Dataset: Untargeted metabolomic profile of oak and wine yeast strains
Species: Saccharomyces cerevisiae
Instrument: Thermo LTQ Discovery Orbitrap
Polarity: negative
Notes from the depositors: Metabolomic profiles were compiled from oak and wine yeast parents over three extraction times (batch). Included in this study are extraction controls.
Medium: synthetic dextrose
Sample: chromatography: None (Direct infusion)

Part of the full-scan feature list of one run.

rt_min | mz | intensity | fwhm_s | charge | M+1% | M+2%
0.18 | 78.959 | 1.2e5 | 12 | - | - | -
0.18 | 163.928 | 1.1e5 | 4 | - | - | -
0.18 | 466.773 | 9.9e4 | 6 | - | - | -
0.18 | 504.729 | 8.8e4 | 5 | - | - | -
0.18 | 72.857 | 8.3e4 | 5 | - | - | -
0.18 | 96.963 | 8.3e4 | 5 | - | - | -
0.18 | 254.958 | 8.0e4 | 10 | - | - | -
0.18 | 163.910 | 7.2e4 | 2 | - | - | -
0.18 | 72.853 | 6.3e4 | 10 | - | - | -
0.18 | 72.840 | 5.9e4 | 16 | - | - | -
0.18 | 199.170 | 5.8e4 | 8 | - | - | -
0.18 | 72.836 | 5.3e4 | 8 | - | - | -
0.18 | 72.889 | 4.8e4 | 3 | - | - | -
0.18 | 280.985 | 4.4e4 | 11 | - | - | -
0.18 | 699.746 | 3.9e4 | 2 | - | - | -
0.18 | 655.659 | 4.0e5 | 6 | - | - | -
0.18 | 655.895 | 2.1e5 | 8 | - | - | -
0.18 | 656.054 | 1.1e5 | 3 | - | - | -
0.18 | 370.804 | 7.5e4 | 7 | - | - | -
0.18 | 234.883 | 7.1e4 | 10 | - | - | -
0.18 | 72.883 | 6.5e4 | 6 | - | - | -
0.18 | 130.088 | 5.2e4 | 11 | - | - | -
0.18 | 299.006 | 4.0e4 | 3 | - | - | -
0.18 | 178.963 | 4.0e4 | 11 | - | - | -
0.18 | 218.905 | 3.6e4 | 8 | - | - | -
0.19 | 655.689 | 2.3e5 | 4 | - | - | -
0.19 | 163.948 | 6.9e4 | 2 | - | - | -
0.19 | 404.044 | 6.4e4 | 9 | - | - | -
0.19 | 72.881 | 6.0e4 | 7 | - | - | -
0.19 | 163.938 | 5.7e4 | 7 | - | - | -
0.19 | 163.975 | 4.7e4 | 7 | - | - | -
0.19 | 434.928 | 4.1e4 | 8 | - | - | -
0.19 | 75.009 | 3.1e4 | 7 | - | - | -
0.19 | 81.639 | 2.7e4 | 5 | - | - | -
0.20 | 655.850 | 2.2e5 | 5 | - | - | -
0.20 | 450.902 | 1.4e5 | 7 | - | - | -
0.20 | 163.970 | 8.5e4 | 2 | - | - | -
0.20 | 163.981 | 8.0e4 | 4 | - | - | -
0.20 | 272.056 | 6.8e4 | 4 | - | - | -
0.20 | 254.865 | 5.9e4 | 6 | - | - | -
0.20 | 163.963 | 5.4e4 | 3 | - | - | -
0.20 | 72.874 | 5.0e4 | 7 | - | - | -
0.20 | 72.869 | 4.9e4 | 5 | - | - | -
0.20 | 72.890 | 4.8e4 | 3 | - | - | -
0.20 | 72.896 | 3.1e4 | 3 | - | - | -
0.21 | 655.529 | 3.9e5 | 4 | - | - | -
0.21 | 655.626 | 3.4e5 | 4 | - | - | -
0.21 | 655.582 | 3.1e5 | 9 | - | - | -
0.21 | 655.766 | 3.0e5 | 4 | - | - | -
0.21 | 270.839 | 1.1e5 | 7 | - | - | -
0.21 | 87.009 | 8.0e4 | 13 | - | - | -
0.21 | 72.840 | 6.0e4 | 17 | - | - | -
0.21 | 72.875 | 4.6e4 | 4 | - | - | -
0.21 | 326.531 | 4.4e4 | 4 | - | - | -
0.21 | 215.033 | 3.6e4 | 4 | - | - | -
0.21 | 88.041 | 3.4e4 | 9 | - | - | -
0.22 | 655.713 | 5.4e5 | 3 | - | - | -
0.22 | 194.937 | 5.2e5 | 6 | - | - | -
0.22 | 495.042 | 1.6e5 | 12 | - | - | -
0.22 | 174.089 | 1.4e5 | 12 | - | - | -
0.22 | 206.937 | 1.0e5 | 11 | - | - | -
0.22 | 163.923 | 9.1e4 | 8 | - | - | -
0.22 | 163.890 | 9.0e4 | 6 | - | - | -
0.22 | 72.863 | 7.8e4 | 4 | - | - | -
0.22 | 406.763 | 5.3e4 | 6 | - | - | -
0.22 | 277.023 | 5.4e5 | 6 | 1 | 5 | -
0.22 | 96.970 | 4.9e5 | 12 | - | - | -
0.22 | 277.033 | 4.1e5 | 6 | - | - | -
0.22 | 146.046 | 4.0e5 | 9 | - | - | -
0.22 | 232.893 | 2.9e5 | 6 | - | - | -
0.22 | 128.036 | 2.7e5 | 29 | - | - | -
0.22 | 314.979 | 2.2e5 | 8 | - | - | -
0.22 | 326.564 | 2.2e5 | 12 | - | - | -
0.22 | 134.916 | 1.9e5 | 11 | - | - | -
0.22 | 306.076 | 1.6e5 | 12 | - | - | -
0.22 | 143.035 | 1.1e5 | 16 | - | - | -
0.22 | 224.948 | 1.1e5 | 9 | - | - | -
0.22 | 184.002 | 7.6e4 | 7 | - | - | -
0.22 | 72.826 | 6.8e4 | 4 | - | - | -
0.22 | 72.834 | 6.0e4 | 5 | - | - | -
0.22 | 163.991 | 5.2e4 | 4 | - | - | -
0.22 | 72.861 | 5.1e4 | 8 | - | - | -
0.22 | 72.805 | 4.5e4 | 6 | - | - | -
0.22 | 308.795 | 4.2e4 | 4 | - | - | -
0.22 | 281.969 | 3.8e4 | 8 | - | - | -
0.22 | 488.858 | 2.9e4 | 5 | - | - | -
0.23 | 179.056 | 4.8e5 | 15 | 1 | 10 | -
0.23 | 655.462 | 3.6e5 | 3 | - | - | -
0.23 | 655.147 | 3.6e5 | 3 | - | - | -
0.23 | 145.062 | 3.5e5 | 14 | - | - | -
0.23 | 59.014 | 1.4e5 | 14 | - | - | -
0.23 | 194.947 | 1.1e5 | 6 | - | - | -
0.23 | 654.994 | 1.1e5 | 4 | - | - | -
0.23 | 654.801 | 8.7e4 | 4 | - | - | -
0.23 | 163.813 | 8.4e4 | 6 | - | - | -
0.23 | 163.849 | 8.2e4 | 6 | - | - | -
0.23 | 132.030 | 7.3e4 | 7 | - | - | -
0.23 | 72.796 | 6.9e4 | 6 | - | - | -
0.23 | 163.785 | 6.5e4 | 7 | - | - | -
0.23 | 326.109 | 5.8e4 | 3 | - | - | -
0.23 | 83.014 | 4.5e4 | 23 | - | - | -
0.23 | 319.925 | 4.0e4 | 5 | - | - | -
0.23 | 354.152 | 4.0e4 | 3 | - | - | -
0.23 | 163.769 | 3.6e4 | 4 | - | - | -
0.23 | 183.018 | 3.2e4 | 6 | - | - | -
0.23 | 330.870 | 3.0e4 | 3 | - | - | -
0.24 | 655.438 | 2.8e5 | 6 | 2 | 72 | -
0.24 | 168.991 | 9.1e4 | 6 | - | - | -
0.24 | 72.811 | 6.0e4 | 3 | - | - | -
0.24 | 163.987 | 5.4e4 | 7 | - | - | -
0.25 | 655.243 | 3.9e5 | 2 | - | - | -
0.25 | 655.187 | 3.7e5 | 4 | - | - | -
0.25 | 71.014 | 2.2e5 | 16 | - | - | -
0.25 | 655.052 | 2.0e5 | 2 | - | - | -
0.25 | 655.084 | 1.2e5 | 6 | - | - | -
0.25 | 163.810 | 1.1e5 | 3 | - | - | -
0.25 | 163.795 | 1.0e5 | 3 | - | - | -
0.25 | 163.804 | 8.3e4 | 6 | - | - | -
0.25 | 72.803 | 7.3e4 | 2 | - | - | -
0.25 | 163.818 | 7.1e4 | 10 | - | - | -
0.25 | 163.792 | 5.6e4 | 6 | - | - | -
0.25 | 111.009 | 3.8e4 | 4 | - | - | -
0.25 | 72.782 | 3.2e4 | 8 | - | - | -
0.26 | 325.125 | 1.4e5 | 4 | - | - | -
0.26 | 163.853 | 7.5e4 | 9 | - | - | -
0.26 | 376.945 | 3.9e4 | 2 | - | - | -
0.26 | 163.778 | 3.9e4 | 4 | - | - | -
0.26 | 359.119 | 2.4e5 | 6 | 1 | 19 | -
0.26 | 655.917 | 1.6e5 | 4 | - | - | -
0.26 | 163.864 | 1.2e5 | 3 | - | - | -
0.26 | 244.893 | 6.1e4 | 7 | - | - | -
0.26 | 163.832 | 6.0e4 | 8 | - | - | -
0.26 | 232.902 | 5.1e4 | 12 | - | - | -
0.26 | 344.032 | 3.8e4 | 11 | - | - | -
0.26 | 280.994 | 3.7e4 | 8 | - | - | -
0.26 | 532.997 | 3.2e4 | 5 | - | - | -
0.27 | 655.752 | 2.7e5 | 2 | - | - | -
0.27 | 163.904 | 8.1e4 | 7 | - | - | -
0.27 | 72.849 | 7.5e4 | 2 | - | - | -
0.27 | 314.988 | 6.7e4 | 4 | - | - | -
0.28 | 655.333 | 4.7e5 | 5 | - | - | -
0.28 | 655.291 | 4.4e5 | 1 | - | - | -
0.28 | 367.105 | 2.1e5 | 10 | - | - | -
0.28 | 326.578 | 2.0e5 | 4 | - | - | -
0.28 | 655.199 | 1.9e5 | 3 | - | - | -
0.28 | 156.991 | 9.3e4 | 9 | - | - | -
0.28 | 163.827 | 9.0e4 | 4 | - | - | -
0.28 | 72.802 | 8.6e4 | 9 | - | - | -
0.28 | 72.816 | 6.7e4 | 6 | - | - | -
0.28 | 397.075 | 5.6e4 | 7 | - | - | -
0.28 | 72.806 | 4.7e4 | 6 | - | - | -
0.28 | 154.062 | 3.8e4 | 5 | - | - | -
0.28 | 81.642 | 2.6e4 | 6 | - | - | -
0.29 | 217.012 | 8.8e4 | 8 | - | - | -
0.29 | 173.104 | 6.9e4 | 12 | - | - | -
0.29 | 352.935 | 6.7e4 | 7 | - | - | -
0.29 | 72.818 | 5.6e4 | 5 | - | - | -
0.29 | 190.882 | 4.9e4 | 8 | - | - | -
0.29 | 72.855 | 4.5e4 | 20 | - | - | -
0.29 | 115.077 | 3.2e4 | 4 | - | - | -
0.29 | 270.849 | 3.1e4 | 7 | - | - | -
0.29 | 93.035 | 3.0e4 | 2 | - | - | -
0.29 | 236.056 | 2.9e4 | 11 | - | - | -
0.29 | 118.051 | 2.9e4 | 3 | - | - | -
0.29 | 254.967 | 2.8e4 | 3 | - | - | -
0.30 | 655.531 | 4.3e5 | 6 | - | - | -
0.30 | 163.879 | 8.6e4 | 3 | - | - | -
0.30 | 163.875 | 7.6e4 | 6 | - | - | -
0.30 | 72.843 | 6.5e4 | 18 | - | - | -
0.30 | 72.846 | 6.0e4 | 15 | - | - | -
0.30 | 72.799 | 5.4e4 | 10 | - | - | -
0.30 | 72.785 | 4.0e4 | 4 | - | - | -
0.30 | 72.808 | 3.8e4 | 6 | - | - | -
0.30 | 485.933 | 3.7e4 | 5 | - | - | -
0.30 | 163.870 | 1.1e5 | 10 | - | - | -
0.30 | 72.821 | 9.0e4 | 3 | - | - | -
0.30 | 654.950 | 6.3e4 | 4 | - | - | -
0.30 | 72.827 | 6.2e4 | 8 | - | - | -
0.30 | 72.829 | 5.0e4 | 13 | - | - | -
0.30 | 195.702 | 2.7e4 | 3 | - | - | -
0.31 | 655.408 | 4.5e5 | 5 | - | - | -
0.31 | 655.248 | 2.7e5 | 6 | - | - | -
0.31 | 326.571 | 1.9e5 | 4 | - | - | -
0.32 | 656.126 | 1.7e5 | 2 | - | - | -
0.32 | 163.960 | 1.1e5 | 5 | - | - | -
0.32 | 163.902 | 9.5e4 | 10 | - | - | -
0.32 | 158.970 | 8.1e4 | 8 | - | - | -
0.32 | 143.108 | 5.1e4 | 19 | - | - | -
0.32 | 232.929 | 3.7e4 | 9 | - | - | -
0.33 | 163.916 | 8.9e4 | 5 | - | - | -
0.33 | 163.923 | 8.9e4 | 3 | - | - | -
0.33 | 72.869 | 8.6e4 | 3 | - | - | -
0.33 | 163.939 | 8.6e4 | 9 | - | - | -
0.33 | 72.854 | 7.5e4 | 3 | - | - | -
0.33 | 72.850 | 7.0e4 | 27 | - | - | -
0.33 | 163.934 | 6.9e4 | 16 | - | - | -
0.33 | 366.109 | 6.4e4 | 8 | - | - | -
0.33 | 73.030 | 4.6e4 | 12 | - | - | -
0.33 | 376.944 | 3.5e4 | 4 | - | - | -
0.34 | 655.547 | 3.1e5 | 6 | - | - | -
0.34 | 72.853 | 8.6e4 | 5 | - | - | -
0.34 | 163.859 | 7.0e4 | 5 | - | - | -
0.34 | 72.863 | 6.6e4 | 9 | - | - | -
0.34 | 134.926 | 2.9e4 | 3 | - | - | -
0.34 | 655.592 | 2.8e5 | 2 | - | - | -
0.34 | 159.007 | 1.6e5 | 10 | - | - | -
0.34 | 72.836 | 6.7e4 | 7 | - | - | -
0.34 | 163.813 | 3.5e4 | 3 | - | - | -
0.34 | 326.587 | 3.4e4 | 4 | - | - | -
0.34 | 320.843 | 3.0e4 | 9 | - | - | -
0.35 | 236.861 | 2.9e5 | 9 | - | - | -
0.35 | 163.887 | 1.1e5 | 2 | - | - | -
0.35 | 655.068 | 1.0e5 | 2 | - | - | -
0.35 | 163.906 | 7.8e4 | 2 | - | - | -
0.35 | 72.827 | 6.0e4 | 3 | - | - | -
0.35 | 72.847 | 5.9e4 | 4 | - | - | -
0.35 | 272.828 | 5.2e4 | 11 | - | - | -
0.35 | 72.849 | 5.2e4 | 18 | - | - | -
0.35 | 211.060 | 4.7e4 | 10 | - | - | -
0.35 | 234.872 | 2.9e4 | 6 | - | - | -
0.36 | 59.050 | 2.1e5 | 11 | - | - | -
0.36 | 163.967 | 8.4e4 | 4 | - | - | -
0.36 | 154.916 | 5.8e4 | 13 | - | - | -
0.36 | 72.882 | 5.0e4 | 7 | - | - | -
0.36 | 182.931 | 3.8e4 | 16 | - | - | -
0.36 | 234.882 | 3.0e4 | 3 | - | - | -
0.37 | 115.017 | 1.2e5 | 12 | - | - | -
0.37 | 163.951 | 7.9e4 | 10 | - | - | -
0.37 | 164.037 | 6.1e4 | 3 | - | - | -
0.37 | 72.840 | 5.3e4 | 10 | - | - | -
0.37 | 163.985 | 5.2e4 | 5 | - | - | -
0.38 | 655.850 | 3.8e5 | 5 | - | - | -
0.38 | 198.905 | 1.6e5 | 11 | - | - | -
0.38 | 656.216 | 1.3e5 | 6 | - | - | -
0.38 | 336.817 | 7.9e4 | 9 | - | - | -
0.38 | 326.531 | 6.8e4 | 3 | - | - | -
0.38 | 656.536 | 6.7e4 | 2 | - | - | -
0.38 | 326.523 | 5.8e4 | 3 | - | - | -
0.38 | 72.895 | 5.8e4 | 9 | - | - | -
0.38 | 72.916 | 2.6e4 | 2 | - | - | -
0.39 | 656.109 | 3.9e5 | 4 | - | - | -
0.39 | 326.546 | 2.1e5 | 5 | - | - | -
0.39 | 72.889 | 7.9e4 | 2 | - | - | -
0.39 | 164.019 | 7.7e4 | 4 | - | - | -
0.39 | 164.005 | 7.0e4 | 3 | - | - | -
0.39 | 164.033 | 5.3e4 | 6 | - | - | -
0.39 | 656.136 | 2.3e5 | 3 | - | - | -
0.39 | 326.535 | 1.7e5 | 3 | - | - | -
0.39 | 238.859 | 7.2e4 | 8 | - | - | -
0.39 | 164.028 | 5.6e4 | 2 | - | - | -
0.39 | 72.899 | 5.1e4 | 6 | - | - | -
0.39 | 782.833 | 2.0e4 | 4 | - | - | -
0.40 | 656.058 | 3.6e5 | 6 | - | - | -
0.40 | 656.246 | 1.9e5 | 4 | - | - | -
0.40 | 220.887 | 1.5e5 | 11 | - | - | -
0.40 | 163.993 | 9.8e4 | 4 | - | - | -
0.40 | 196.962 | 6.9e4 | 8 | - | - | -
0.40 | 116.960 | 6.5e4 | 15 | - | - | -
0.40 | 164.055 | 5.1e4 | 3 | - | - | -
0.41 | 655.812 | 2.7e5 | 4 | - | - | -
0.41 | 656.187 | 1.6e5 | 4 | - | - | -
0.41 | 160.950 | 8.5e4 | 7 | - | - | -
0.41 | 164.041 | 6.4e4 | 3 | - | - | -
0.41 | 72.886 | 6.0e4 | 2 | - | - | -
0.41 | 72.899 | 5.8e4 | 6 | - | - | -
0.41 | 159.088 | 3.2e4 | 4 | - | - | -
0.42 | 655.765 | 4.5e5 | 6 | - | - | -
0.42 | 326.554 | 1.7e5 | 3 | - | - | -
0.42 | 157.064 | 1.6e5 | 15 | - | - | -
0.42 | 655.289 | 1.5e5 | 4 | - | - | -
0.42 | 163.946 | 9.7e4 | 10 | - | - | -
0.42 | 163.911 | 7.7e4 | 19 | - | - | -
0.42 | 72.864 | 5.7e4 | 10 | - | - | -
0.42 | 72.845 | 5.5e4 | 29 | - | - | -
0.43 | 655.170 | 1.4e5 | 1 | - | - | -
0.43 | 163.859 | 5.3e4 | 3 | - | - | -
0.43 | 163.894 | 5.1e4 | 4 | - | - | -
0.43 | 699.746 | 4.3e4 | 4 | - | - | -
0.43 | 119.108 | 3.4e4 | 11 | - | - | -
0.43 | 655.517 | 4.4e5 | 3 | - | - | -
0.43 | 326.563 | 2.1e5 | 3 | - | - | -
0.43 | 655.232 | 1.8e5 | 2 | - | - | -
0.43 | 655.356 | 1.1e5 | 5 | - | - | -
0.43 | 72.821 | 5.5e4 | 3 | - | - | -
0.43 | 72.841 | 5.4e4 | 4 | - | - | -
0.43 | 115.077 | 3.5e4 | 8 | - | - | -
0.43 | 357.012 | 3.0e4 | 2 | - | - | -
0.43 | 72.809 | 2.6e4 | 3 | - | - | -
0.44 | 655.482 | 1.8e5 | 3 | - | - | -
0.44 | 655.410 | 1.7e5 | 6 | - | - | -
0.44 | 163.891 | 1.1e5 | 4 | - | - | -
0.44 | 163.862 | 6.9e4 | 5 | - | - | -
0.44 | 163.903 | 6.1e4 | 3 | - | - | -
0.44 | 72.826 | 4.9e4 | 3 | - | - | -
0.44 | 163.836 | 3.6e4 | 3 | - | - | -
0.45 | 655.592 | 3.7e5 | 5 | - | - | -
0.45 | 655.990 | 3.4e5 | 2 | - | - | -
0.45 | 164.010 | 6.3e4 | 6 | - | - | -
0.45 | 656.441 | 5.9e4 | 5 | - | - | -
0.45 | 104.044 | 2.9e4 | 9 | - | - | -
0.46 | 655.945 | 4.7e5 | 11 | - | - | -
0.46 | 326.580 | 1.7e5 | 6 | - | - | -
0.46 | 163.963 | 1.2e5 | 6 | - | - | -
0.46 | 164.025 | 8.7e4 | 4 | - | - | -
0.46 | 163.919 | 7.8e4 | 6 | - | - | -
0.46 | 180.989 | 5.5e4 | 12 | - | - | -
0.47 | 655.699 | 3.1e5 | 6 | - | - | -
0.47 | 326.571 | 2.2e5 | 6 | - | - | -
0.47 | 72.860 | 6.1e4 | 5 | - | - | -
0.47 | 72.849 | 6.1e4 | 11 | - | - | -
0.47 | 164.058 | 4.9e4 | 3 | - | - | -
0.47 | 485.933 | 4.1e4 | 8 | - | - | -
0.47 | 81.643 | 2.4e4 | 4 | - | - | -
0.47 | 655.575 | 2.1e5 | 4 | - | - | -
0.48 | 164.006 | 9.0e4 | 6 | - | - | -
0.48 | 143.035 | 3.9e4 | 6 | - | - | -
0.49 | 656.073 | 5.8e5 | 2 | - | - | -
0.49 | 656.045 | 3.2e5 | 3 | - | - | -
0.49 | 164.014 | 1.2e5 | 3 | - | - | -
0.49 | 72.895 | 7.0e4 | 5 | - | - | -
0.49 | 72.945 | 1.9e4 | 3 | - | - | -
0.50 | 655.885 | 4.6e5 | 9 | - | - | -
0.50 | 655.607 | 2.1e5 | 3 | - | - | -
0.50 | 163.907 | 8.6e4 | 6 | - | - | -
0.50 | 72.876 | 7.7e4 | 13 | - | - | -
0.50 | 163.968 | 7.2e4 | 16 | - | - | -
0.50 | 72.873 | 7.1e4 | 5 | - | - | -
0.50 | 72.855 | 5.3e4 | 11 | - | - | -
0.51 | 655.802 | 3.6e5 | 3 | - | - | -
0.51 | 655.651 | 2.4e5 | 7 | - | - | -
0.51 | 326.558 | 1.7e5 | 4 | - | - | -
0.51 | 656.416 | 9.2e4 | 3 | - | - | -
0.51 | 163.936 | 8.9e4 | 11 | - | - | -
0.51 | 163.921 | 8.4e4 | 3 | - | - | -
0.51 | 163.930 | 7.0e4 | 9 | - | - | -
0.51 | 72.865 | 6.3e4 | 21 | - | - | -
0.51 | 94.981 | 3.6e4 | 4 | - | - | -
0.51 | 655.684 | 3.1e5 | 4 | - | - | -
0.51 | 163.926 | 7.8e4 | 10 | - | - | -
0.51 | 655.328 | 7.7e4 | 2 | - | - | -
0.51 | 72.870 | 7.1e4 | 11 | - | - | -
0.51 | 72.872 | 7.1e4 | 5 | - | - | -
0.51 | 173.104 | 3.2e4 | 3 | - | - | -
0.52 | 656.125 | 3.1e5 | 4 | - | - | -
0.52 | 164.070 | 4.2e4 | 5 | - | - | -
0.53 | 655.909 | 2.5e5 | 7 | - | - | -
0.53 | 655.733 | 2.0e5 | 2 | - | - | -
0.53 | 164.018 | 8.7e4 | 5 | - | - | -
0.53 | 195.712 | 5.1e4 | 5 | - | - | -
0.53 | 72.914 | 5.0e4 | 9 | - | - | -
0.53 | 164.047 | 3.9e4 | 4 | - | - | -
0.53 | 93.035 | 3.0e4 | 7 | - | - | -
0.53 | 72.935 | 2.7e4 | 4 | - | - | -
0.54 | 656.315 | 2.3e5 | 5 | - | - | -
0.54 | 656.400 | 2.1e5 | 3 | - | - | -
0.54 | 656.470 | 9.5e4 | 3 | - | - | -
0.54 | 163.977 | 7.1e4 | 8 | - | - | -
0.54 | 72.908 | 5.8e4 | 2 | - | - | -
0.54 | 485.878 | 5.2e4 | 4 | - | - | -
0.54 | 143.035 | 3.6e4 | 5 | - | - | -
0.55 | 655.789 | 2.5e5 | 2 | - | - | -
0.55 | 326.592 | 1.9e5 | 5 | - | - | -
0.55 | 163.951 | 6.7e4 | 5 | - | - | -
0.55 | 99.043 | 3.0e4 | 5 | - | - | -
0.55 | 163.993 | 1.2e5 | 6 | - | - | -
0.55 | 163.981 | 9.5e4 | 12 | - | - | -
0.55 | 72.890 | 5.9e4 | 9 | - | - | -
0.55 | 164.030 | 5.9e4 | 5 | - | - | -
0.55 | 137.028 | 3.1e4 | 4 | - | - | -
0.56 | 326.582 | 2.2e5 | 6 | - | - | -
0.56 | 164.008 | 1.1e5 | 6 | - | - | -
0.56 | 656.513 | 1.1e5 | 5 | - | - | -
0.56 | 72.895 | 7.7e4 | 5 | - | - | -
0.57 | 655.631 | 2.2e5 | 4 | - | - | -
0.57 | 655.717 | 2.2e5 | 3 | - | - | -
0.57 | 655.599 | 1.8e5 | 3 | - | - | -
0.57 | 72.868 | 6.5e4 | 8 | - | - | -
0.57 | 679.525 | 5.2e4 | 6 | - | - | -
0.58 | 164.001 | 8.4e4 | 8 | - | - | -
0.58 | 326.607 | 4.8e4 | 6 | - | - | -
0.59 | 656.108 | 2.8e5 | 6 | - | - | -
0.59 | 656.175 | 2.8e5 | 5 | - | - | -
0.59 | 164.022 | 9.5e4 | 5 | - | - | -
0.59 | 72.901 | 6.9e4 | 8 | - | - | -
0.59 | 72.905 | 6.1e4 | 8 | - | - | -
0.59 | 72.904 | 4.9e4 | 10 | - | - | -
0.59 | 131.083 | 3.5e4 | 2 | - | - | -
0.60 | 656.191 | 1.6e5 | 5 | - | - | -
0.60 | 72.886 | 8.8e4 | 6 | - | - | -
0.60 | 72.900 | 5.4e4 | 5 | - | - | -
0.61 | 656.204 | 2.1e5 | 3 | - | - | -
0.61 | 164.064 | 7.7e4 | 8 | - | - | -
0.61 | 164.118 | 7.2e4 | 6 | - | - | -
0.61 | 72.939 | 7.2e4 | 2 | - | - | -
0.61 | 164.046 | 6.6e4 | 5 | - | - | -
0.61 | 164.096 | 6.4e4 | 7 | - | - | -
0.62 | 656.261 | 3.6e5 | 3 | - | - | -
0.62 | 656.232 | 3.5e5 | 3 | - | - | -
0.62 | 656.485 | 1.5e5 | 3 | - | - | -
0.62 | 164.084 | 9.7e4 | 6 | - | - | -
